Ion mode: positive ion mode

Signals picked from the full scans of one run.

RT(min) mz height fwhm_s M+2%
13.34 115.969 2.9e1 7 -
13.34 100.017 2.1e1 4 -
13.34 154.968 1.5e1 13 -
13.37 143.961 4.5e1 12 -
13.37 353.254 3.8e1 4 -
13.37 113.019 3.2e1 20 -
13.37 418.220 2.0e1 5 -
13.38 263.230 3.0e1 5 -
13.38 182.958 2.5e1 7 -
13.38 158.966 2.2e1 3 -
13.38 142.992 1.5e1 13 -
13.39 112.522 2.4e1 3 -
13.39 435.229 4.9e1 6 -
13.39 100.015 1.6e1 5 -
13.43 112.518 2.4e1 5 -
13.44 101.077 2.0e1 6 -
13.45 336.307 6.8e1 6 -
13.45 491.239 4.9e1 9 -
13.45 685.082 1.4e1 6 -
13.46 687.071 1.3e1 5 -
13.47 578.150 5.9e1 4 -
13.47 543.149 1.8e1 6 -
13.47 158.965 1.8e1 5 -
13.47 111.119 1.5e1 6 -
13.48 537.153 7.5e1 10 -
13.48 1019.376 6.2e1 7 -
13.48 467.237 4.8e1 3 -
13.48 509.256 3.8e1 5 -
13.48 709.141 3.3e1 4 -
13.48 1123.265 2.8e1 9 -
13.48 112.522 2.6e1 7 -
13.48 100.019 2.0e1 2 -
13.48 537.648 1.8e1 7 -
13.48 990.448 1.7e1 7 -
13.48 1447.642 1.4e1 6 -
13.49 271.085 6.4e1 7 -
13.49 1025.369 2.9e1 5 -
13.49 539.658 2.6e1 4 -
13.49 1045.333 1.6e1 5 -
13.50 514.274 3.7e1 4 -
13.50 579.155 3.0e1 10 -
13.50 521.185 2.8e1 6 -
13.50 1507.596 2.7e1 2 -
13.50 115.968 2.2e1 11 -
13.50 779.260 1.9e1 8 -
13.50 713.144 4.7e1 9 -
13.50 780.255 4.1e1 5 -
13.50 538.155 3.6e1 13 -
13.50 781.252 3.3e1 7 -
13.50 782.739 1.8e1 4 -
13.50 1124.266 1.6e1 6 -
13.50 1013.404 1.5e1 4 -
13.50 799.265 1.3e1 4 -
13.51 528.293 6.9e1 5 -
13.51 948.444 6.2e1 4 -
13.51 536.147 4.9e1 10 -
13.51 300.961 3.8e1 3 -
13.51 339.268 2.1e1 3 -
13.51 502.180 1.8e1 6 -
13.52 1503.570 7.3e1 7 -
13.52 1019.358 5.6e1 4 -
13.52 893.411 4.6e1 5 -
13.52 1506.549 2.8e1 4 -
13.52 1009.412 2.6e1 4 -
13.52 338.253 2.2e1 5 -
13.52 992.456 2.0e1 4 -
13.52 540.661 1.8e1 6 -
13.52 1469.664 1.5e1 6 -
13.52 1044.333 1.4e1 6 -
13.52 1447.688 1.3e1 4 -
13.53 1022.363 8.4e1 5 -
13.53 578.150 6.6e1 7 -
13.53 300.967 3.8e1 9 -
13.53 712.138 2.9e1 7 -
13.53 693.152 1.8e1 4 -
13.53 939.393 1.7e1 6 -
13.54 509.248 3.8e1 7 -
13.54 781.758 1.8e1 6 -
13.54 607.132 1.4e1 7 -
13.54 544.150 1.4e1 3 -
13.55 304.957 5.7e1 3 -
13.55 1121.274 2.4e1 3 -
13.55 714.145 1.7e1 5 -
13.56 101.074 2.1e1 21 -
13.56 336.311 6.7e1 5 -
13.56 140.994 2.7e1 8 -
13.56 291.095 2.2e1 5 -
13.56 263.234 1.7e1 5 -
13.57 779.751 1.6e1 5 -
13.57 1045.349 1.3e1 6 -
13.58 540.149 8.5e1 5 -
13.58 182.964 2.8e1 11 -
13.59 338.269 2.5e1 6 -
13.59 543.132 2.0e1 9 -
13.61 640.079 1.5e1 4 -
13.61 186.980 2.5e1 6 -
13.61 223.981 1.9e1 9 -
13.61 291.101 1.8e1 4 -
13.62 511.698 1.8e1 3 -
13.63 112.521 3.1e1 10 -
13.64 141.984 5.0e1 8 -
13.64 542.167 2.4e1 4 -
13.64 165.992 1.9e1 5 -
13.65 143.961 4.8e1 7 -
13.65 534.247 3.8e1 4 -
13.66 142.993 1.8e1 6 -
13.67 243.879 2.9e1 8 -
13.67 113.967 1.9e1 3 -
13.68 417.215 8.3e1 9 -
13.68 457.208 4.5e1 7 -
13.69 115.969 3.1e1 4 -
13.70 140.997 3.4e1 6 -
13.71 182.958 3.3e1 7 -
13.71 435.221 2.9e1 6 -
13.71 145.959 1.6e1 6 -
13.72 113.018 2.8e1 14 -
13.76 284.899 2.1e1 8 -
13.76 376.294 2.1e1 4 -
13.77 139.989 8.4e1 4 -
13.77 337.262 8.1e1 9 -
13.77 184.983 5.8e1 28 -
13.77 243.872 3.1e1 6 -
13.77 457.202 3.1e1 3 -
13.78 491.138 2.7e1 11 -
13.78 142.988 2.1e1 11 -
13.78 100.018 1.8e1 8 -
13.78 545.354 1.5e1 4 -
13.80 839.452 1.5e1 7 -
13.81 145.959 2.7e1 13 -
13.82 143.962 5.9e1 29 -
13.82 312.253 1.4e1 5 -
13.83 113.967 1.5e1 7 -
13.83 101.077 2.2e1 12 -
13.83 165.983 1.4e1 5 -
13.84 457.214 2.8e1 5 -
13.84 435.231 1.9e1 3 -
13.84 447.221 1.7e1 5 -
13.85 243.883 3.5e1 4 -
13.85 113.022 1.9e1 5 -
13.89 241.877 1.7e1 4 -
13.89 223.983 2.0e1 4 -
13.90 115.970 3.2e1 7 -
13.91 113.970 1.5e1 5 -
13.94 140.995 5.0e1 13 -
13.94 110.020 1.8e1 12 -
13.98 245.872 2.6e1 6 -
13.98 101.080 1.4e1 4 -
13.99 182.959 3.4e1 7 -
14.01 115.966 2.9e1 11 -
14.02 111.524 7.3e1 30 -
14.02 117.966 1.4e1 11 -
14.04 112.520 3.8e1 15 -
14.04 313.885 1.5e1 4 -
14.05 100.016 2.3e1 16 -
14.06 284.901 2.7e1 3 -
14.06 101.510 1.8e1 7 -
14.07 485.081 7.5e1 3 -
14.07 337.255 7.5e1 6 -
14.08 263.223 7.9e1 4 -
14.09 417.216 4.0e1 5 -
14.09 110.023 1.8e1 26 -
14.10 182.966 3.4e1 6 -
14.10 142.996 1.7e1 7 -
14.14 332.133 3.8e1 3 -
14.15 261.211 8.1e1 4 -
14.15 610.314 2.9e1 3 -
14.15 109.106 2.9e1 4 -
14.15 195.134 2.3e1 4 -
14.15 947.436 2.1e1 2 -
14.15 123.121 2.0e1 5 -
14.16 165.986 2.0e1 4 -
14.16 715.240 2.0e1 4 -
14.16 301.200 1.7e1 3 -
14.16 417.218 2.3e1 6 -
14.16 457.200 2.1e1 8 -
14.19 564.504 1.3e1 4 -
14.20 143.964 5.4e1 4 -
14.21 286.897 1.5e1 4 -
14.22 385.167 1.8e1 5 -
14.23 384.170 3.7e1 2 -
14.23 712.410 3.1e1 2 -
14.23 165.983 1.5e1 3 -
14.23 101.512 1.4e1 11 -
14.24 223.978 2.1e1 3 -
14.24 566.518 1.5e1 9 -
14.25 243.879 5.1e1 12 -
14.25 142.994 2.1e1 3 -
14.26 186.973 3.4e1 8 -
14.27 549.380 3.2e1 4 -
14.30 139.990 8.5e1 12 -
14.30 616.360 3.3e1 5 -
14.30 223.985 2.7e1 7 -
14.30 618.372 2.1e1 3 -
14.31 111.523 6.2e1 20 -
14.31 633.364 5.9e1 4 -
14.31 599.372 4.8e1 4 -
14.32 143.964 5.3e1 6 -
14.32 115.969 3.0e1 29 -
14.32 145.957 2.5e1 13 -
14.35 143.960 5.9e1 10 -
